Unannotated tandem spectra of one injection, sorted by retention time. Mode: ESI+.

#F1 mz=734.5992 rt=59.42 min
184.0560;1.00
439.3159;0.04
551.6221;0.02
581.0188;0.03
601.7709;0.04
610.6343;0.04
611.6407;0.38

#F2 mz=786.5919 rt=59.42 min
184.0573;1.00
185.0035;0.03
197.9853;0.03
392.3586;0.03
505.2574;0.06
640.5548;0.05
662.6449;0.17
727.8446;0.10
743.5409;0.03

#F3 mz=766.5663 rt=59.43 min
264.2979;0.65
333.2891;0.33
406.3106;0.62
502.5637;0.54
561.6414;0.30
586.7229;1.00
604.6589;0.64
605.6902;0.26
668.4758;0.49
707.5327;0.90

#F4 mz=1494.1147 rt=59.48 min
605.5936;0.23
606.6317;0.31
720.6135;0.19
721.7083;0.23
746.6799;0.77
747.6619;1.00
748.7012;0.29
761.7391;0.15
772.6416;0.19
773.6597;0.30

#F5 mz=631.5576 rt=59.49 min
95.0845;1.00
97.1001;0.60
109.1000;0.71
111.1156;0.31
121.0998;0.63
123.1154;0.32
135.1152;0.63
149.1306;0.32
293.2803;0.27
631.5575;0.89

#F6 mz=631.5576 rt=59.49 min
135.0458;0.07
149.0842;0.06
247.2036;0.15
265.2567;0.78
275.2346;0.18
293.2821;1.00
321.2894;0.16
349.3233;0.46
557.5927;0.36
575.6964;0.08

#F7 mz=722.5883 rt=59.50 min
124.9983;0.02
184.0708;1.00
185.0744;0.25
186.0751;0.11

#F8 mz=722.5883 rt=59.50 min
184.1281;0.50
186.0166;0.10
499.3602;0.06
576.5449;0.14
577.5865;1.00
587.3481;0.06
597.5526;0.07
598.8816;0.42
679.5836;0.21

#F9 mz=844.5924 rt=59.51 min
308.0400;0.03
502.7805;0.04
520.6936;0.02
593.4648;0.03
604.4514;0.02
661.6531;0.10
721.5098;0.02
785.5565;1.00
786.5358;0.10

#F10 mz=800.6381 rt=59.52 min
184.0119;1.00
185.0531;0.09
186.0031;0.05
489.3578;0.08
503.3342;0.04
537.4324;0.06
677.7123;0.12
757.5848;0.22
782.7893;0.12
792.1753;0.06

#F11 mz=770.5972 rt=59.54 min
184.0081;1.00
485.2386;0.07
502.4576;0.22
504.4759;0.09
508.4315;0.04
587.5031;0.05
590.5968;0.12
710.6023;0.06
711.5060;0.25
727.6687;0.08

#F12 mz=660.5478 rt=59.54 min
95.0845;0.33
97.1000;0.14
109.1001;0.18
121.0997;0.25
123.1155;0.11
135.1153;0.19
203.1769;0.20
269.2228;0.19
287.2320;0.17
339.2852;1.00

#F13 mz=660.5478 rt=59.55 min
154.0693;0.15
265.2573;0.46
266.1226;0.14
292.2931;0.28
301.3351;0.17
322.2777;1.00
376.1843;0.14
378.4147;0.43
586.5349;0.89
642.7939;0.32

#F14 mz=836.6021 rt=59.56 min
146.9801;1.00
184.0711;0.30
265.2494;0.02
293.2807;0.02
467.2478;0.05
495.2784;0.02
631.5582;0.41
653.5394;0.81
777.5308;0.19
836.6041;0.08

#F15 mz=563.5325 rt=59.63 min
127.1499;0.25
140.9380;0.26
155.1679;0.31
165.1173;0.33
225.2238;0.53
263.2579;0.44
281.3485;1.00
307.2471;0.49
321.2480;0.33
323.2986;0.41

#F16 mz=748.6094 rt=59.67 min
184.0392;0.95
185.0219;0.20
186.0450;0.08
563.6795;0.02
605.5872;0.11
606.6193;0.11
607.6221;1.00

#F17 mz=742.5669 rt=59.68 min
146.9799;0.10
184.0709;0.89
339.2850;1.00
353.3008;0.79
365.3005;0.08
390.2722;0.14
404.2871;0.18
537.5168;0.14
601.5092;0.10
683.4892;0.30

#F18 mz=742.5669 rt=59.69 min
184.1186;0.40
294.3526;0.16
390.1799;0.11
459.2083;0.27
559.8807;0.28
618.5616;0.09
683.5734;1.00
684.5740;0.20
699.6581;0.40
730.4614;0.17

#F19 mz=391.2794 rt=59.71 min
105.1056;0.17
121.1008;0.37
135.0883;0.17
137.1690;0.24
173.1915;0.23
187.1931;0.14
207.2209;0.14
294.3625;1.00
317.3688;0.16
373.4268;0.39

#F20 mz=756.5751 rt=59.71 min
146.9799;0.31
184.0710;1.00
363.2849;0.23
364.2886;0.36
365.2916;0.20
392.3190;0.14
393.3220;0.12
551.5345;0.34
697.5060;0.80
756.5807;0.21

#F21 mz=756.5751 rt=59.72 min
349.2750;0.15
390.0468;0.10
573.6223;0.22
633.6363;0.29
659.5414;0.31
695.8096;0.20
697.6910;1.00
698.7618;0.37
713.6039;0.13
738.6042;0.22

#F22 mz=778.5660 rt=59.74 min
91.0531;0.07
93.0688;0.09
95.0844;0.07
105.0688;0.08
107.0844;0.07
119.0842;0.09
133.0996;0.06
294.3120;0.22
387.2848;1.00
392.2876;0.25

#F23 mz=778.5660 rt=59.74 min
278.3250;0.03
294.2441;0.05
387.3252;0.29
392.4239;1.00
637.7982;0.03
654.7166;0.09
734.4478;0.02
760.7518;0.25
761.5419;0.05

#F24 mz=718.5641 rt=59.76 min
184.0451;1.00
296.1548;0.04
298.2833;0.03
339.4213;0.07
378.3010;0.04
478.2431;0.11
480.6774;0.08
621.7931;0.04
672.4259;0.03
699.6381;0.03

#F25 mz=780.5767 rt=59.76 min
91.0531;0.12
93.0688;0.16
95.0844;0.26
107.0842;0.15
109.0999;0.14
121.0995;0.17
146.9798;1.00
184.0708;0.40
293.2801;0.20
391.3152;0.16

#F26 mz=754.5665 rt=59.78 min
95.0845;0.11
107.0844;0.05
109.1000;0.07
121.0998;0.06
294.3121;0.09
363.2850;1.00
364.2568;0.10
365.3008;0.09
391.3159;0.57
392.2877;0.18

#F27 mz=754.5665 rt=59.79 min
363.2921;0.28
364.2808;0.73
365.2800;0.32
392.3592;0.66
393.4367;0.30
614.6337;0.11
631.8268;0.10
695.7205;0.09
696.7091;0.28
737.5953;1.00

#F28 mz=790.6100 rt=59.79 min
124.9984;0.03
184.0709;1.00
185.0745;0.33
186.0752;0.24
187.0783;0.03

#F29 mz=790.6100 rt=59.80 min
184.0277;1.00
185.1721;0.19
186.1332;0.12
187.1068;0.12
265.2205;0.07
509.4670;0.14
606.6527;0.25
611.6831;0.17
629.7574;0.13
748.5518;0.22

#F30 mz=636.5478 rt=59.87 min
95.0845;0.23
109.1000;0.13
121.0993;0.10
135.1158;0.12
184.0708;0.11
283.2620;0.19
309.2749;0.17
337.2698;0.92
339.2856;1.00
601.5128;0.22

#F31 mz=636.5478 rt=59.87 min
283.2861;0.07
309.3149;0.11
337.2885;0.11
339.3729;0.36
412.4209;0.05
591.6197;0.05
601.6490;0.57
618.4607;0.23
619.5814;1.00
628.0952;0.07

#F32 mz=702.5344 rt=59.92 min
339.3081;0.25
364.2777;1.00
390.2989;0.04
392.3819;0.05
684.5837;0.15

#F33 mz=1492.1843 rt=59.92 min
720.6420;0.28
734.7133;0.08
744.6698;0.06
745.7531;0.09
746.6697;1.00
747.6468;0.15
760.6962;0.16
772.6884;0.29
929.7385;0.08
1433.3188;0.06

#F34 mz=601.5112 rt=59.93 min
95.0845;0.60
97.1001;0.20
109.1000;0.40
121.0998;0.28
123.1154;0.23
135.1152;0.26
263.2335;0.21
527.4746;0.18
545.4861;0.24
601.5112;1.00

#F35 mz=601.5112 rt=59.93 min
245.2302;0.26
263.2066;0.48
265.2372;0.74
319.2513;0.95
321.3499;0.39
339.2961;0.36
509.5761;0.56
527.6370;1.00
545.5532;0.92
583.5773;0.41

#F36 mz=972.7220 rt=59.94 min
184.0707;0.13
250.2501;0.17
251.2532;0.12
252.2637;0.06
262.2495;1.00
263.2529;0.69
264.2673;0.22
265.2706;0.07
281.2641;0.08
283.0141;0.07

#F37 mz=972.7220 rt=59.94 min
618.7545;0.11
628.7404;0.24
629.6929;0.59
630.7471;1.00
646.6676;0.16
647.7278;0.49
648.6772;0.70
792.7791;0.15
810.7332;0.35
954.6967;0.10

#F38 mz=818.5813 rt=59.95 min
146.9800;0.07
164.0063;0.06
184.0710;1.00
185.0745;0.15
186.0753;0.12
635.5289;0.09
677.5396;0.12
759.5204;0.26
775.5120;0.03
818.5764;0.04

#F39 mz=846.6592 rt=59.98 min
184.1530;0.56
464.3626;0.37
520.2716;0.30
554.4678;0.34
564.3331;0.67
705.6293;0.81
723.6932;0.56
786.6226;0.27
790.6320;0.26
803.7670;1.00

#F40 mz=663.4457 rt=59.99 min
383.1363;0.11
439.1976;0.49
495.2597;1.00
551.3209;0.15

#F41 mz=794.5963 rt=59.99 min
146.9800;0.15
164.0064;0.04
184.0710;1.00
262.2497;0.05
589.5478;0.16
611.5301;0.12
631.5580;0.03
653.5390;0.05
735.5210;0.50
794.5942;0.12

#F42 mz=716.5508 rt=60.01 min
95.0845;0.04
121.0998;0.04
135.1152;0.04
184.0710;0.17
280.2965;0.07
325.2701;0.32
339.2852;1.00
353.3008;0.15
378.2723;0.16
392.2877;0.06

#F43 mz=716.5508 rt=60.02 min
183.9798;0.03
325.2533;0.07
339.2772;0.26
353.2595;0.04
364.2401;0.13
378.2737;1.00
392.2529;0.34
575.6088;0.03
698.5497;0.21

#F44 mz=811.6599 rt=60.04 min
184.0263;0.71
207.8830;0.23
486.7520;0.11
528.3334;0.14
627.7284;0.12
629.6755;0.14
752.7368;0.28
753.6470;1.00
769.5959;0.24
794.6013;0.12

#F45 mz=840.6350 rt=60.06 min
184.1050;1.00
228.8450;0.06
503.7145;0.04
558.8461;0.09
562.3895;0.07
680.4972;0.06
717.6455;0.33
742.8884;0.07
781.6639;0.31
822.0857;0.06

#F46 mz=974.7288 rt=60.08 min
630.7417;0.06
631.6354;0.13
632.6384;0.15
648.6881;0.03
649.7028;0.04
650.6379;0.08
956.7305;1.00
957.5295;0.06

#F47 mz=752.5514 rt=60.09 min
345.3810;0.04
392.1696;0.06
523.5520;0.04
610.9570;0.05
627.5538;0.29
628.6215;1.00
630.4528;0.06
633.9355;0.04
708.3682;0.09
734.0587;0.22

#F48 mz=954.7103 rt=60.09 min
252.2659;0.15
264.2656;1.00
265.2692;0.08
282.2758;0.15
600.6007;0.02
612.6006;0.05
614.6160;0.07
630.6112;0.07

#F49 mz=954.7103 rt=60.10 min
264.2517;0.49
366.3865;0.02
600.6881;0.07
612.6614;1.00
613.3444;0.03
614.6868;0.18
630.6466;0.98
631.3337;0.03
792.7080;0.11

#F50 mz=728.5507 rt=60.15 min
95.0844;0.09
109.0999;0.06
121.0997;0.05
292.2959;0.06
294.3118;0.07
337.2695;0.79
339.2849;1.00
365.3004;0.21
390.2720;0.17
392.2874;0.15

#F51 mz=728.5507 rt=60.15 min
205.8095;0.15
337.2334;0.31
339.3565;0.39
442.2928;0.21
460.3112;0.39
588.1168;0.43
703.1387;0.31
712.2399;1.00

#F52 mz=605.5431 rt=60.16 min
95.0845;0.46
97.1001;0.25
109.1000;0.33
111.1156;0.16
121.0997;0.19
123.1154;0.17
135.1152;0.20
264.2652;0.14
265.2501;0.21
605.5427;1.00

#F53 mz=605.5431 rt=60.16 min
149.1436;0.07
247.1805;0.21
265.2383;1.00
266.1853;0.11
267.2588;0.41
321.2689;0.11
341.2950;0.20
531.5922;0.16
586.7390;0.10
587.7190;0.11

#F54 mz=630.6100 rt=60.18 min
252.2657;0.12
264.2655;1.00
282.2758;0.21
630.6106;0.03

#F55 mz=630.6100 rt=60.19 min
264.2276;0.77
282.2684;0.09
342.3221;0.04
366.4360;0.05
408.4139;0.04
600.7068;0.16
612.6518;1.00

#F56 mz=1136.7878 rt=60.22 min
328.9746;0.19
498.5434;0.33
632.7870;0.36
649.6660;0.29
650.6326;1.00
812.7324;0.65
974.7775;0.79
1005.7059;0.22
1118.7789;0.85
1119.6781;0.47

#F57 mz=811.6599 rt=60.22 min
184.1120;0.11
628.5962;0.10
631.7343;0.17
648.6217;0.02
649.6913;0.15
749.0811;0.02
751.8926;0.20
752.6364;1.00
768.4777;0.04
793.8553;0.04

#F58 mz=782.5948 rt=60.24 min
146.9799;0.39
184.0709;0.54
264.2650;0.03
392.3188;0.03
418.3344;0.04
577.5528;0.28
599.4769;0.13
599.5519;0.09
723.5226;1.00
782.5938;0.28

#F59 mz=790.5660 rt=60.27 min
184.0378;1.00
185.0857;0.27
186.1319;0.07
605.6437;0.42
628.7438;0.03
649.6475;0.03
731.6089;0.09
747.6384;0.02
772.6969;0.02

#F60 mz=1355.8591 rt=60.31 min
658.4637;0.39
702.3955;0.42
715.8730;0.51
773.7159;0.50
863.6968;0.35
972.7241;0.32
1065.8888;0.32
1153.0831;0.74
1337.5610;1.00
1338.4493;0.60

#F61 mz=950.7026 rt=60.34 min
348.3423;0.40
392.1747;0.47
563.7567;0.49
612.7461;0.36
755.0354;0.38
827.6069;0.47
890.6857;0.91
891.7225;0.35
932.1228;0.95
932.9167;1.00

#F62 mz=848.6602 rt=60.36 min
183.9849;1.00
288.1722;0.05
526.4020;0.03
564.3311;0.04
641.5944;0.03
665.6571;0.08
707.5879;0.19
788.7227;0.03
789.6156;0.13
790.2993;0.04

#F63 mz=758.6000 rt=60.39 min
184.0209;1.00
281.1852;0.03
491.1098;0.03
494.4666;0.04
504.6561;0.05
508.4544;0.04
519.5769;0.02
576.1852;0.04
635.5394;0.04
699.6045;0.03

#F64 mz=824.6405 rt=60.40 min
183.9643;1.00
184.9639;0.10
186.0404;0.04
617.6337;0.02
641.6024;0.05
682.6982;0.04
683.7054;0.34
765.6774;0.20
824.6471;0.29

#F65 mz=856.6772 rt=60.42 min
184.0414;1.00
492.4768;0.24
515.3724;0.19
572.2499;0.19
613.6307;0.15
670.0842;0.11
673.6321;0.38
797.7444;0.23
819.9636;0.15
837.9984;0.12

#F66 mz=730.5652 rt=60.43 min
184.0710;0.29
338.2733;0.05
339.2853;1.00
340.2888;0.09
341.2918;0.05
353.3010;0.05
364.2571;0.10
367.3163;0.57
392.2877;0.18
589.5501;0.10

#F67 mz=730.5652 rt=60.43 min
421.0289;0.37
585.3998;0.20
607.5450;0.30
642.9237;0.30
670.1134;0.50
673.8402;0.39
675.2637;1.00
675.8844;0.33
698.0531;0.30
712.8009;0.28

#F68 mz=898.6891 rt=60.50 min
184.1251;0.20
490.4454;0.21
491.3988;0.22
492.4506;0.79
493.3788;0.39
713.6194;0.16
838.4692;0.95
839.6528;1.00
867.2430;0.15
880.7994;0.66

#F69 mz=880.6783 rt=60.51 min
184.1828;0.08
306.1355;0.06
697.6935;0.11
793.7295;0.14
820.3823;0.14
821.6930;1.00
829.3147;0.06
862.4205;0.13
863.7657;0.06
878.1407;0.06

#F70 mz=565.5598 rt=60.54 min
281.2921;0.25
282.2757;1.00
299.3023;0.37
309.3228;0.25
310.3066;0.99
327.3329;0.35

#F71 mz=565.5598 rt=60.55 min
208.1267;0.03
281.2592;0.68
299.3431;0.32
309.2913;1.00
311.2567;0.05
327.4035;0.29
453.1211;0.03
509.2440;0.03
543.2831;0.03
547.8076;0.17

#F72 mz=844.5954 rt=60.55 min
146.9799;0.16
184.0709;1.00
185.0745;0.08
186.0758;0.06
639.5632;0.08
659.5873;0.22
661.5437;0.24
703.5550;0.07
785.5349;0.53
844.6013;0.06

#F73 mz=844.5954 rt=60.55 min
397.3088;0.11
581.3722;0.06
588.6106;0.04
593.2797;0.03
721.5887;0.14
732.2434;0.03
785.6589;1.00
786.6851;0.06
801.3770;0.06
826.7578;0.03

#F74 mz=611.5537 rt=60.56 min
95.0845;1.00
97.1002;0.39
109.1000;0.67
111.1157;0.17
123.1155;0.37
131.0688;0.33
137.1308;0.15
149.0789;0.14
239.2340;0.22
313.2691;0.15

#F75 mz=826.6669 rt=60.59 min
184.0354;1.00
463.2831;0.08
619.8018;0.12
628.2952;0.06
641.8201;0.07
643.6865;0.09
703.7233;0.13
766.7334;0.07
767.7161;0.41
808.9099;0.13

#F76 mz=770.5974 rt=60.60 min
184.1371;1.00
349.2695;0.07
504.4713;0.05
506.3985;0.06
672.4122;0.05
709.7115;0.06
710.7134;0.09
711.5853;0.27
712.9197;0.05
752.7312;0.05

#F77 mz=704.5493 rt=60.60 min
95.0845;0.03
109.1000;0.02
184.0711;0.19
239.2340;0.03
257.2444;0.05
294.3121;0.09
313.2701;1.00
340.2888;0.03
341.3008;0.06
392.2879;0.16

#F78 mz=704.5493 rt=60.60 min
184.0087;0.04
313.2677;0.18
364.2597;0.07
365.2869;0.04
392.3112;1.00
563.5512;0.03
686.5569;0.13

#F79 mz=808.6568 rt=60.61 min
95.0845;0.02
146.9799;0.03
184.0710;0.10
252.2656;0.20
264.2653;1.00
266.2808;0.03
282.2756;0.10
616.5948;0.02
628.5946;0.10
630.6100;0.05

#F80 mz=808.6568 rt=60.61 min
264.2307;0.03
616.6636;0.07
628.6401;1.00
629.3673;0.03
630.6433;0.11
646.6317;0.43

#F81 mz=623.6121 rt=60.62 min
341.2319;0.03
358.1838;0.04
563.3999;0.04
565.5747;1.00
566.2316;0.05
567.3281;0.05
592.5387;0.04
593.6992;0.03
605.6949;0.38
606.3961;0.09

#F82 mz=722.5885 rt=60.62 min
184.0709;1.00
185.0745;0.25
186.0752;0.10

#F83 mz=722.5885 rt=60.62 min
184.1491;0.64
185.1563;0.25
347.4227;0.13
576.6226;0.28
577.7186;0.68
598.5478;0.28
599.6759;1.00
677.8508;0.31
704.9059;0.16
712.6268;0.29

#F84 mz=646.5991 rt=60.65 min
95.0844;0.06
97.1001;0.02
109.1000;0.03
121.0997;0.03
135.1151;0.03
252.2654;0.27
264.2652;1.00
282.2754;0.23
628.5944;0.06

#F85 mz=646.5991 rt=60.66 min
282.3073;0.07
382.4309;0.06
616.6677;0.20
618.8193;0.02
628.6703;1.00

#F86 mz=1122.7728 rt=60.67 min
534.0953;0.42
682.7299;0.34
770.8656;0.28
782.8108;0.29
822.7361;0.34
960.8798;0.32
979.7816;0.40
1047.2073;0.28
1078.9672;0.50
1104.9774;1.00

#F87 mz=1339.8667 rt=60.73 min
632.7426;0.28
746.7856;0.13
846.5103;0.10
914.8828;0.25
971.7177;0.16
1119.2683;0.17
1183.0935;0.06
1254.6206;0.14
1280.9045;0.09
1321.9611;1.00

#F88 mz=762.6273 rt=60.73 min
124.9984;0.03
184.0712;1.00
185.0747;0.18
186.0753;0.07
294.3122;0.11

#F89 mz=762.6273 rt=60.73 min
184.0508;1.00
185.0674;0.29
186.1299;0.08
294.3640;0.27
295.2688;0.06
296.2907;0.03
437.6773;0.04
616.4708;0.04
638.6545;0.07
745.5737;0.04

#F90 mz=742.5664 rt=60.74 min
95.0846;0.19
109.1001;0.14
184.0712;1.00
259.2389;0.11
294.3123;0.12
337.2701;0.21
351.2854;0.59
365.3012;0.27
379.3164;0.30
392.2884;0.16

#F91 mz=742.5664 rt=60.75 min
183.9931;0.46
348.2117;0.16
392.3379;0.10
404.2474;0.10
418.2766;0.20
459.4286;0.15
501.5934;0.34
683.4817;1.00
699.6829;0.15
726.6307;0.39

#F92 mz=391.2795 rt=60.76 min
149.1745;0.04
167.0421;0.05
177.1752;0.05
261.2030;0.09
267.2227;0.08
279.2232;0.15
293.3359;0.14
294.3572;1.00
331.1587;0.07
373.4553;0.10

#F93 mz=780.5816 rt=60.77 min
93.0688;0.04
95.0844;0.05
105.0684;0.03
107.0842;0.03
119.0844;0.03
121.0998;0.05
133.0991;0.03
294.3119;0.12
389.2999;1.00
392.2874;0.20

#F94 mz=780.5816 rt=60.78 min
294.3271;0.03
389.2674;0.39
392.2549;1.00
762.6715;0.24

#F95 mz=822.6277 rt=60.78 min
184.0235;1.00
508.4588;0.03
554.3557;0.11
639.6986;0.02
681.6179;0.06
762.6343;0.03
763.5846;0.11

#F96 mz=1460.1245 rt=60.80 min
364.2213;0.15
367.3062;0.11
392.3531;0.10
589.6355;0.14
712.5933;0.05
730.5864;1.00
731.2980;0.05
952.9421;0.25
981.0533;0.08
1319.1541;0.04

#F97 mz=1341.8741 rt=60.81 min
573.4147;0.47
652.8092;0.31
796.6555;0.19
1023.4956;0.17
1120.3047;1.00
1121.0458;0.28
1281.6880;0.19
1285.1691;0.14
1307.6141;0.49
1323.7821;0.90

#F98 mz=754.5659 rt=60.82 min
95.0845;0.12
120.9647;0.11
121.0997;0.13
164.0063;0.15
205.1923;0.12
271.2386;0.16
294.3119;0.16
363.2849;1.00
391.3157;0.15
392.2875;0.35

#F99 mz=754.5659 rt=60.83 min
363.3005;0.25
364.2650;0.08
391.4021;0.04
392.2773;1.00
393.2428;0.03
613.6058;0.06
709.6648;0.03
710.5863;0.36
711.5509;0.14
736.5879;0.17

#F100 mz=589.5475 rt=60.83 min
93.0689;0.33
95.0845;1.00
97.0637;0.33
97.1001;0.51
107.0843;0.30
109.0999;0.59
121.0997;0.76
135.1151;0.63
279.2645;0.99
307.2953;0.70

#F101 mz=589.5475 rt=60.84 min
233.2344;0.33
251.3125;0.65
265.3021;0.34
281.3441;0.22
289.2134;0.37
339.3973;0.40
351.3398;0.27
531.7653;0.38
533.5922;0.40
571.6602;1.00

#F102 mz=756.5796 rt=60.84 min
184.0710;0.07
292.2963;0.04
293.2802;0.03
339.2852;0.14
363.2848;0.03
364.2888;0.05
365.2918;0.03
367.3162;1.00
390.2723;0.18
615.5629;0.03

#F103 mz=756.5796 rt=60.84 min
390.3287;0.19
573.5753;0.11
632.7218;0.12
669.5221;0.13
696.7646;0.29
697.5509;0.84
711.7058;0.19
712.6078;1.00
737.5300;0.19
738.7888;0.18

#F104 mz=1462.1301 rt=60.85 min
364.3674;0.22
392.3665;0.28
589.5990;0.16
590.7032;0.20
730.6975;0.67
731.6115;1.00
732.6630;0.79
953.8810;0.16
954.9368;0.20
982.1053;0.19

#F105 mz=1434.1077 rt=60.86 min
364.4162;0.11
392.3400;0.36
563.6986;0.14
589.6426;0.13
704.6470;0.70
730.6121;1.00
731.4735;0.07
926.9493;0.18
954.8949;0.13
980.9869;0.23

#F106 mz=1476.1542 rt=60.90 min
364.2671;0.06
604.7302;0.07
605.5683;0.94
635.7364;0.06
730.5707;0.69
732.6676;0.06
746.5936;1.00
772.7668;0.08
996.8405;0.09
1418.3973;0.07

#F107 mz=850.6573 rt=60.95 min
183.9766;1.00
262.0877;0.04
568.2994;0.03
665.5378;0.05
667.7255;0.11
709.7225;0.05
791.6407;0.54
809.2782;0.03
831.5397;0.03
832.5343;0.06

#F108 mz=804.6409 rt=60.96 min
184.0417;0.11
185.0468;0.03
322.3544;0.02
385.2906;0.26
420.3282;1.00
605.6091;0.02
619.6948;0.03
663.7411;0.03
761.6498;0.10
786.6686;0.22

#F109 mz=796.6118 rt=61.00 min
184.0824;0.62
472.2497;0.09
500.2626;0.11
510.5516;0.06
589.6812;0.08
591.5156;0.13
616.8877;0.11
673.7780;0.18
736.9520;0.36
737.6350;1.00

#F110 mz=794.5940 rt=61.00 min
146.9799;0.41
184.0708;0.50
279.2647;0.03
307.2955;0.08
589.5473;0.16
611.5296;0.15
735.5204;1.00
794.5929;0.31

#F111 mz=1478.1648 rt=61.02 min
707.1045;0.17
718.7228;0.65
720.6088;0.29
732.7206;0.22
746.7250;1.00
748.5182;0.18
760.7632;0.62
772.8385;0.50
956.8723;0.16
1413.2793;0.16

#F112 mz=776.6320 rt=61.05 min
124.9983;0.02
184.0710;1.00
185.0745;0.23
186.0752;0.12

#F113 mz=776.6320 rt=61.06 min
183.9875;1.00
185.0058;0.29
186.0850;0.12
591.7024;0.06
652.6874;0.10
733.5420;0.06
776.6354;0.10

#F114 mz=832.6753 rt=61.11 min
183.9668;0.48
447.3985;0.10
633.5569;0.15
645.5121;0.09
647.7665;0.23
691.5914;0.21
773.0768;0.21
773.7048;0.47
814.6715;0.41
832.6719;1.00

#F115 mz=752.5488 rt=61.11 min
120.9646;0.42
164.0062;0.51
184.0709;1.00
185.0744;0.37
186.0751;0.32
307.2956;0.24
441.2322;0.16
589.5474;0.12
611.5296;0.11
709.5049;0.26

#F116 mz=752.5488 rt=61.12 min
184.0719;0.10
185.1518;0.03
186.1418;0.03
414.3103;0.14
441.3253;0.02
459.3326;0.04
589.6694;0.02
611.6106;0.04
629.6862;0.04
709.5830;1.00

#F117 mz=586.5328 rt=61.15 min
134.1153;0.12
263.3037;0.68
264.2372;0.43
399.4620;0.63
413.4588;0.36
451.2545;0.26
530.7636;0.23
556.2980;1.00
568.6783;0.69

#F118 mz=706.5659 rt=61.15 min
95.0846;0.03
184.0710;1.00
185.0746;0.03
239.2339;0.03
282.2754;0.06
313.2702;0.10
314.2732;0.16
315.2764;0.07
393.2910;0.02
565.5481;0.41

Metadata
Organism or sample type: Homo sapiens
Acquired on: LTQ Orbitrap Velos
This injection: extract: MPLEx chloroform/methanol, organic phase (lipids); method: lipidomics LC-MS/MS, positive mode, C18 column, LTQ Orbitrap Velos; strain: Calu-3; material: cultured lung cells, lipid extract; time: 48 h; treatment: mock infection
Study: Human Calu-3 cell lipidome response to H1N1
